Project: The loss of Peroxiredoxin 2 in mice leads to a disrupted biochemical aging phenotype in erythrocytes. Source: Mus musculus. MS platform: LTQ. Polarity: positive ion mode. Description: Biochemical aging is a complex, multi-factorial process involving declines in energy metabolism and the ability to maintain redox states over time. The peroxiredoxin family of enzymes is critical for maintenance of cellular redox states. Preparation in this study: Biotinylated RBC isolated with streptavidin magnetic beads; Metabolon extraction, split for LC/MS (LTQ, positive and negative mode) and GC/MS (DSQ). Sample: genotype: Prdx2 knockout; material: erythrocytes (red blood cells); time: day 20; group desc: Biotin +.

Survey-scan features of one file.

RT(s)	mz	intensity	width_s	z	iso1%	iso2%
236	211.1	4.0e4	6	-	-	-
236	410.7	2.9e4	11	-	-	-
236	242.1	2.2e4	3	-	-	-
236	370.2	1.4e4	2	-	-	-
236	277.1	1.3e4	17	-	-	-
236	489.5	2.8e4	2	-	-	-
236	491.8	1.3e4	3	-	-	-
236	306.0	1.2e4	6	-	-	-
237	810.9	1.6e4	4	-	-	-
237	295.3	1.3e4	6	-	-	-
237	304.1	3.0e4	3	-	-	-
237	409.6	2.6e4	3	-	-	-
237	408.5	1.9e4	7	-	-	-
237	717.9	1.4e4	2	-	-	-
237	305.1	1.4e4	7	-	-	-
237	413.4	1.1e4	3	-	-	-
237	605.9	9.6e3	2	-	-	-
237	810.3	8.8e3	4	-	-	-
237	406.1	8.8e3	8	-	-	-
237	411.2	4.6e4	6	-	-	-
237	244.2	3.6e4	3	-	-	-
237	300.3	3.5e4	3	-	-	-
237	626.0	2.7e4	2	1	26	-
237	401.3	2.7e4	4	-	-	-
237	317.2	2.4e4	3	-	-	-
237	624.8	2.3e4	2	-	-	-
237	604.1	1.6e4	3	1	57	-
237	404.1	1.5e4	2	-	-	-
237	386.2	1.5e4	2	-	-	-
237	402.2	1.4e4	2	-	-	-
237	620.5	1.3e4	2	-	-	-
237	388.1	1.1e4	4	-	-	-
237	387.2	9.8e3	3	-	-	-
237	403.2	9.7e3	6	-	-	-
237	431.3	9.1e3	2	-	-	-
237	405.1	9.1e3	4	-	-	-
238	323.2	2.6e4	4	-	-	-
238	425.8	1.6e4	7	-	-	-
238	400.6	1.2e4	4	-	-	-
238	227.1	4.1e4	5	-	-	-
238	221.2	2.5e4	5	-	-	-
239	471.1	5.3e4	2	1	31	9
239	218.0	4.6e4	7	-	-	-
239	511.5	2.4e4	4	1	14	-
239	366.2	2.1e4	2	-	-	-
239	371.3	9.6e3	3	-	-	-
239	245.1	2.7e4	4	-	-	-
239	367.1	1.3e4	2	-	-	-
239	518.2	1.0e4	4	-	-	-
240	230.1	2.6e4	13	-	-	-
240	332.2	1.1e4	9	-	-	-
240	333.0	2.1e4	3	-	-	-
240	412.7	1.7e4	12	-	-	-
240	453.9	1.4e4	17	-	-	-
241	520.2	1.6e4	4	-	-	-
241	811.2	1.2e4	2	-	-	-
241	334.0	1.1e4	10	-	-	-
241	410.1	2.1e4	10	-	-	-
241	331.1	1.9e4	3	-	-	-
241	533.3	1.8e4	2	-	-	-
241	336.4	1.5e4	2	-	-	-
241	540.4	1.2e4	3	-	-	-
242	341.2	9.4e3	5	-	-	-
242	436.1	9.2e3	2	-	-	-
242	371.2	8.8e3	2	-	-	-
243	410.7	3.9e4	5	-	-	-
243	387.5	9.7e3	4	-	-	-
244	555.4	1.8e4	3	1	51	-
244	312.0	1.3e4	4	-	-	-
244	273.2	4.9e4	2	-	-	-
244	271.1	3.1e4	3	-	-	-
244	100.2	2.9e4	40	-	-	-
244	261.1	2.8e4	2	-	-	-
244	811.0	2.6e4	5	1	77	28
244	257.1	2.5e4	3	-	-	-
244	285.1	1.9e4	16	-	-	-
244	431.4	1.9e4	3	-	-	-
244	810.2	1.8e4	2	-	-	-
244	128.2	1.8e4	10	-	-	-
244	409.5	1.8e4	8	-	-	-
244	453.4	1.7e4	3	-	-	-
244	359.3	1.7e4	4	-	-	-
244	375.2	1.6e4	2	-	-	-
244	445.3	1.6e4	5	-	-	-
244	373.1	1.4e4	1	-	-	-
244	277.3	1.4e4	5	-	-	-
244	523.8	1.3e4	4	-	-	-
244	308.1	1.2e4	20	-	-	-
244	389.4	1.2e4	3	-	-	-
244	306.1	1.1e4	6	-	-	-
244	310.1	1.1e4	4	-	-	-
244	433.4	1.0e4	5	-	-	-
244	384.3	1.0e4	6	-	-	-
244	494.4	9.5e3	2	-	-	-
244	522.3	9.5e3	3	-	-	-
244	562.0	9.1e3	3	-	-	-
244	256.1	2.8e4	5	-	-	-
244	810.6	1.8e4	5	-	-	-
244	406.5	9.8e3	2	-	-	-
245	268.1	2.4e4	4	-	-	-
245	408.5	1.8e4	3	-	-	-
245	307.0	1.3e4	6	-	-	-
245	478.2	1.1e4	4	-	-	-
245	336.4	9.6e3	7	-	-	-
246	577.4	1.9e4	2	1	32	-
246	249.1	1.7e4	4	-	-	-
246	283.1	1.7e4	15	-	-	-
246	584.2	8.9e3	4	1	30	-
246	242.1	2.6e4	3	-	-	-
246	315.9	1.1e4	4	-	-	-
246	338.1	9.9e3	6	-	-	-
246	155.1	3.5e4	78	-	-	-
246	405.6	9.7e3	7	-	-	-
247	312.8	1.6e4	3	-	-	-
247	407.3	1.5e4	7	-	-	-
247	120.1	9.9e3	22	-	-	-
247	411.2	5.3e4	13	-	-	-
248	356.1	4.3e4	2	1	31	-
248	390.3	1.2e4	4	-	-	-
248	425.5	1.0e4	4	-	-	-
248	525.8	9.3e3	3	-	-	-
248	599.9	9.1e3	3	-	-	-
249	270.0	2.9e4	2	-	-	-
249	292.1	1.7e4	2	-	-	-
249	414.1	1.5e4	2	-	-	-
249	286.1	2.3e4	2	-	-	-
249	810.7	1.9e4	3	-	-	-
249	428.1	1.1e4	3	-	-	-
249	411.7	5.8e4	10	-	-	-
249	275.2	1.5e4	4	-	-	-
249	373.3	1.5e4	3	-	-	-
250	363.2	1.8e4	2	1	30	-
250	295.1	1.5e4	16	-	-	-
250	368.2	1.2e4	3	-	-	-
250	362.1	1.1e4	2	-	-	-
250	427.1	1.0e4	3	-	-	-
250	347.1	2.9e4	2	1	30	-
250	426.1	1.9e4	16	-	-	-
250	369.2	1.7e4	9	-	-	-
250	453.3	1.3e4	6	-	-	-
251	326.2	1.9e4	6	-	-	-
251	575.1	1.2e4	2	-	-	-
251	194.2	5.9e4	7	-	-	-
251	255.0	4.6e4	3	-	-	-
251	226.1	3.0e4	3	-	-	-
251	605.1	8.9e3	4	-	-	-
251	330.0	2.4e4	22	-	-	-
251	435.2	1.5e4	2	1	35	-
251	643.7	1.3e4	2	-	-	-
251	407.0	1.3e4	2	-	-	-
251	345.0	8.9e3	9	-	-	-
251	446.0	8.9e3	8	-	-	-
251	610.2	8.9e3	3	-	-	-
252	315.2	2.7e4	2	-	-	-
252	502.0	1.2e4	3	-	-	-
252	156.2	1.3e4	8	-	-	-
252	346.1	1.3e4	3	-	-	-
252	336.1	1.1e4	2	-	-	-
252	431.2	9.2e3	3	-	-	-
252	386.3	9.0e3	4	-	-	-
253	298.1	2.5e4	2	-	-	-
253	811.0	2.5e4	2	-	-	-
253	242.1	2.2e4	3	-	-	-
253	267.1	1.7e4	6	-	-	-
253	193.1	2.4e4	40	-	-	-
253	246.0	2.3e4	4	-	-	-
253	323.5	1.4e4	2	-	-	-
253	270.1	1.2e4	3	-	-	-
253	187.0	5.6e4	32	-	-	-
253	438.3	1.0e4	4	-	-	-
253	336.6	1.0e4	1	-	-	-
253	406.2	9.9e3	5	-	-	-
254	670.2	3.8e4	1	-	-	-
254	309.0	1.7e4	5	-	-	-
254	375.1	1.6e4	3	-	-	-
254	642.6	1.3e4	4	-	-	-
254	374.1	1.3e4	3	-	-	-
254	463.1	1.0e4	2	-	-	-
254	594.1	9.8e3	3	-	-	-
254	552.8	9.0e3	3	-	-	-
254	710.0	1.9e4	2	-	-	-
254	543.2	1.4e4	2	1	36	-
254	518.0	1.2e4	3	-	-	-
254	669.1	1.1e4	1	-	-	-
255	453.3	2.1e4	2	-	-	-
255	373.0	1.9e4	2	-	-	-
255	710.8	1.8e4	2	-	-	-
255	409.0	1.7e4	9	-	-	-
255	337.1	1.5e4	8	-	-	-
255	402.3	1.3e4	5	-	-	-
255	364.4	1.1e4	3	-	-	-
255	668.1	9.9e3	2	-	-	-
255	475.6	9.2e3	3	-	-	-
255	492.1	1.2e4	3	-	-	-
255	360.6	9.1e3	2	-	-	-
255	464.3	9.0e3	3	-	-	-
255	410.2	2.4e4	5	-	-	-
255	409.3	1.9e4	3	-	-	-
255	523.0	8.8e3	2	-	-	-
256	946.5	1.5e4	2	1	20	-
256	489.7	9.8e3	2	-	-	-
256	174.1	5.5e4	73	-	-	-
256	355.1	3.4e4	3	1	30	-
256	666.1	3.3e4	3	1	54	-
256	479.2	1.6e4	2	1	20	-
256	377.2	9.6e3	8	-	-	-
256	467.6	8.9e3	2	-	-	-
257	666.3	2.1e4	3	-	-	-
257	376.9	1.5e4	5	-	-	-
257	810.2	1.1e4	5	-	-	-
257	157.1	4.4e4	57	-	-	-
257	359.3	1.8e4	4	-	-	-
257	407.2	1.5e4	7	-	-	-
257	336.3	1.2e4	7	-	-	-
257	226.1	2.5e4	3	-	-	-
257	264.1	1.4e4	8	-	-	-
257	521.1	1.3e4	2	-	-	-
257	333.1	1.2e4	3	-	-	-
257	370.3	1.2e4	3	-	-	-
257	322.2	1.2e4	10	-	-	-
257	408.1	1.1e4	2	-	-	-
258	315.1	3.7e4	2	-	-	-
258	294.0	2.1e4	8	-	-	-
258	316.1	1.8e4	3	-	-	-
258	493.9	1.7e4	2	-	-	-
258	285.1	1.7e4	16	-	-	-
258	522.2	1.0e4	3	-	-	-
259	416.1	1.3e4	4	-	-	-
259	108.1	9.5e3	5	-	-	-
259	508.4	9.7e3	2	-	-	-
260	311.2	1.7e4	9	-	-	-
260	306.1	1.5e4	13	-	-	-
260	365.1	9.2e3	2	-	-	-
260	368.4	8.9e3	5	-	-	-
260	411.7	4.8e4	8	-	-	-
260	522.9	1.7e4	2	-	-	-
260	523.6	1.1e4	2	-	-	-
260	320.2	9.7e3	5	-	-	-
261	117.2	2.2e4	10	-	-	-
261	538.3	9.5e3	4	-	-	-
262	448.1	3.7e4	3	1	42	-
262	362.0	1.3e4	2	-	-	-
263	103.2	4.5e4	119	-	-	-
263	332.1	1.2e4	10	-	-	-
263	425.3	1.0e4	7	-	-	-
263	388.3	9.8e3	4	-	-	-
263	334.1	8.9e3	12	-	-	-
263	552.3	1.7e4	4	-	-	-
263	337.4	1.2e4	6	-	-	-
263	557.1	1.1e4	3	1	55	-
263	430.5	9.2e3	3	-	-	-
263	453.8	2.8e4	6	-	-	-
263	305.1	2.4e4	6	-	-	-
263	504.7	1.4e4	2	-	-	-
263	375.1	1.1e4	3	-	-	-
263	523.2	1.1e4	10	-	-	-
263	357.2	1.1e4	4	-	-	-
263	527.2	1.0e4	3	-	-	-
264	412.3	2.5e4	10	-	-	-
264	568.9	1.0e4	3	1	53	-
264	567.8	9.9e3	3	-	-	-
264	148.3	4.0e4	72	-	-	-
264	390.4	1.4e4	4	-	-	-
264	113.2	1.2e4	6	-	-	-
264	406.3	8.8e3	3	-	-	-
265	245.1	6.2e4	2	-	-	-
265	411.3	5.4e4	10	-	-	-
265	215.1	5.2e4	4	-	-	-
265	387.3	4.9e4	3	-	-	-
265	826.4	4.4e4	2	-	-	-
265	359.3	4.3e4	2	1	36	-
265	431.4	3.8e4	2	1	42	-
265	259.2	3.4e4	4	-	-	-
265	261.2	3.3e4	2	-	-	-
265	271.1	3.1e4	5	-	-	-
265	327.2	3.0e4	5	-	-	-
265	315.1	2.8e4	2	-	-	-
265	343.2	2.6e4	3	-	-	-
265	433.3	2.4e4	2	-	-	-
265	807.1	2.3e4	4	1	54	-
265	495.2	2.3e4	3	-	-	-
265	132.2	2.2e4	24	-	-	-
265	105.1	2.2e4	8	-	-	-
265	277.1	2.2e4	4	-	-	-
265	274.1	2.1e4	4	-	-	-
265	375.3	2.1e4	1	-	-	-
265	403.2	2.1e4	4	1	33	-
265	447.4	2.0e4	2	-	-	-
265	622.0	2.0e4	2	1	44	26
265	393.1	1.7e4	4	-	-	-
265	467.9	1.7e4	2	-	-	-
265	566.1	1.6e4	2	-	-	-
265	494.1	1.6e4	2	-	-	-
265	495.8	1.6e4	5	-	-	-
265	415.3	1.4e4	2	-	-	-
265	373.3	1.4e4	3	-	-	-
265	377.2	1.3e4	3	-	-	-
265	416.4	1.3e4	8	-	-	-
265	349.2	1.3e4	6	-	-	-
265	345.3	1.3e4	8	-	-	-
265	405.3	1.3e4	2	-	-	-
265	126.2	1.2e4	16	-	-	-
265	326.3	1.2e4	3	-	-	-
265	474.9	1.1e4	2	-	-	-
265	440.2	1.1e4	3	-	-	-
265	363.0	1.1e4	10	-	-	-
265	366.1	1.1e4	2	-	-	-
265	443.5	1.1e4	3	-	-	-
265	609.8	1.0e4	3	-	-	-
265	522.8	9.4e3	3	-	-	-
265	489.3	9.4e3	2	-	-	-
265	442.6	9.2e3	4	-	-	-
265	436.2	9.2e3	3	-	-	-
265	607.3	9.0e3	2	-	-	-
265	483.8	1.4e4	3	-	-	-
265	402.2	1.3e4	3	-	-	-
265	407.5	1.2e4	10	-	-	-
265	321.2	1.0e4	6	-	-	-
265	382.1	4.3e4	3	-	-	-
265	281.1	2.2e4	4	-	-	-
265	339.1	1.8e4	2	-	-	-
265	346.2	1.3e4	16	-	-	-
265	582.5	1.2e4	3	-	-	-
265	320.8	1.0e4	6	-	-	-
266	338.1	3.0e4	4	-	-	-
266	596.4	1.4e4	2	-	-	-
267	231.0	5.3e4	3	-	-	-
267	191.1	3.0e4	11	-	-	-
267	409.2	2.2e4	13	-	-	-
267	328.2	2.0e4	3	-	-	-
267	356.2	1.1e4	3	-	-	-
267	398.1	8.9e3	4	-	-	-
267	144.2	1.3e4	14	-	-	-
267	381.2	9.1e3	5	-	-	-
268	431.3	4.1e4	2	1	26	-
268	503.9	1.9e4	2	-	-	-
268	611.3	1.4e4	2	-	-	-
268	627.6	1.0e4	3	-	-	-
268	315.2	2.1e4	5	-	-	-
268	320.1	1.3e4	5	-	-	-
268	428.1	1.0e4	4	-	-	-
268	414.3	1.0e4	3	-	-	-
268	625.8	8.9e3	5	-	-	-
268	347.1	2.6e4	3	-	-	-
268	348.1	2.0e4	2	-	-	-
268	352.3	1.7e4	2	-	-	-
268	534.3	1.3e4	3	1	36	-
269	412.9	1.8e4	6	-	-	-
269	423.1	9.1e3	3	-	-	-
269	331.9	1.4e4	2	-	-	-
269	330.8	1.2e4	6	-	-	-
269	370.4	1.1e4	3	-	-	-
269	452.6	1.1e4	3	-	-	-
269	408.0	1.1e4	2	-	-	-
270	192.1	3.5e4	4	-	-	-
270	411.9	2.2e4	6	-	-	-
270	293.1	1.6e4	2	-	-	-
270	307.0	1.5e4	3	-	-	-
270	486.4	1.2e4	6	-	-	-
270	319.1	1.1e4	4	-	-	-
270	538.8	9.0e3	1	-	-	-
270	353.2	1.2e4	7	-	-	-
270	445.2	9.7e3	5	-	-	-
271	420.1	5.4e4	2	1	30	-
271	425.2	4.4e4	2	-	-	-
271	230.1	3.4e4	3	-	-	-
271	404.2	1.4e4	2	-	-	-
271	340.3	1.3e4	10	-	-	-
271	292.1	1.2e4	7	-	-	-
271	376.3	1.1e4	3	-	-	-
271	507.3	9.3e3	2	-	-	-
271	504.0	3.0e4	2	1	33	-
271	407.1	1.4e4	3	-	-	-
271	441.2	1.0e4	6	-	-	-
271	537.2	9.8e3	2	-	-	-
271	669.8	9.2e3	2	-	-	-
271	926.6	5.7e4	1	1	34	-
271	511.9	4.3e4	2	1	35	-
271	323.3	2.0e4	20	-	-	-
271	250.2	2.0e4	4	-	-	-
271	506.2	1.1e4	3	-	-	-
271	487.2	9.0e3	2	-	-	-
271	400.2	8.9e3	8	-	-	-
272	484.2	2.4e4	2	-	-	-
272	925.8	2.2e4	2	-	-	-
272	519.4	1.5e4	4	-	-	-
272	498.1	1.3e4	2	-	-	-
272	684.9	1.3e4	2	-	-	-
272	435.9	1.0e4	3	-	-	-
272	517.9	9.4e3	2	-	-	-
272	557.1	9.3e3	2	-	-	-
272	384.2	1.3e4	7	-	-	-
272	867.4	1.1e4	3	-	-	-
272	617.6	8.8e3	2	-	-	-
272	214.1	4.3e4	3	-	-	-
272	270.1	3.2e4	4	-	-	-
272	115.1	2.5e4	26	-	-	-
272	290.1	2.3e4	2	-	-	-
272	810.3	1.1e4	9	-	-	-
273	236.0	3.6e4	2	-	-	-
